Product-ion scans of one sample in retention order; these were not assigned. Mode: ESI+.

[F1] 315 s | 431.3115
**60-100%** 254.2493
**5-25%** 255.2492,431.3107,365.1273,239.1322,230.2472,257.1432,275.1537,134.0746,251.1274,238.9347,261.1096,277.1505,383.1431,413.2662,397.3405
**0-5%** 384.1867,193.9256

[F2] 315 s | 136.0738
**60-100%** 136.0709
**25-60%** 94.0633,126.0422
**5-25%** 107.0414,114.8941

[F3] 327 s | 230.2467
**60-100%** 230.2471
**25-60%** 87.0419,105.0349,218.1116,209.0614,159.9645
**5-25%** 207.1308,123.1151,211.1677,111.0816,172.0972,199.0757,173.1297,178.9993,96.0851,125.0596,129.0802,154.0160

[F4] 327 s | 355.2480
**60-100%** 337.2437,331.1927,303.2419,336.1794,291.2358
**25-60%** 319.2283,313.1857,114.0911,202.1084,191.1419,249.0614,209.1530,314.1941,89.0620,346.7119,187.1552,221.1553,225.1469

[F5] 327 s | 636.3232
**60-100%** 199.1450,365.1375,559.2693,321.1088,200.1517,633.4224
**25-60%** 634.3602,257.1427,334.2102,319.1925,453.9300,335.1813,260.1772,634.3994,318.2934,383.2166,259.1717,410.2682

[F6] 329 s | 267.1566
**60-100%** 267.1555,160.9878
**25-60%** 212.1513,135.0802,233.1980,149.0609,107.0825,262.2982,209.1129,238.1792,251.8871,171.1135,164.0489,249.1559,249.1808,99.0921,223.2151,237.0943

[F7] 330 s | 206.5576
**60-100%** 195.0506,105.0337
**25-60%** 197.0154,160.9918,179.0018
**5-25%** 204.0553,86.0336,186.1016,161.1285,180.0090,106.0379,99.0427,186.0419,177.0021,107.0496,106.9118,194.9736,111.1174

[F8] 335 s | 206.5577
**60-100%** 195.0506,105.0336
**25-60%** 179.0022,204.0539,160.9902,197.0124
**5-25%** 196.1247,196.0479,184.1863,194.1113,106.0364,165.0002,198.0646,180.0047,161.9908,195.1035
**0-5%** 82.0514,169.1066

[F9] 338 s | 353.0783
**60-100%** 353.0799,351.2141
**25-60%** 261.2269,243.2192,211.1013,152.0974,163.1460,137.0956,206.1134,201.1316,195.0873,274.1102,291.1921,153.0921,184.0728,265.0195,319.0550,336.2367

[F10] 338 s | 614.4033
**60-100%** 282.2785,300.2898
**5-25%** 301.2906,283.2831,455.2059,155.1035,252.2685
**0-5%** 184.2023,149.0591,265.1490,337.1046,253.2686,97.0993,255.0968,138.1101,264.2721,137.1305,209.0438

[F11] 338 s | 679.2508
**60-100%** 365.1376,337.1056
**5-25%** 338.1068,366.1411,365.1873,367.1438,677.4303,365.2216,263.2359,334.0975,361.2359,362.1698,279.0766
**0-5%** 325.2104,521.2865,339.1187,366.1846,524.1575

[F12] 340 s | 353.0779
**60-100%** 331.1913,313.1852,114.0920
**25-60%** 351.2074,92.0570,235.1359,260.1740,250.0948,281.0797,114.1154,319.2291,151.0938,185.0560,121.1009,226.1236,314.1818,145.1057,261.2281

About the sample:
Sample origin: Homo sapiens
MS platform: maXis (Bruker Daltonics maXis series)
Preparation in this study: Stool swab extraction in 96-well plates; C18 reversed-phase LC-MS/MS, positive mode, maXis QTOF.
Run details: material: human stool
Project: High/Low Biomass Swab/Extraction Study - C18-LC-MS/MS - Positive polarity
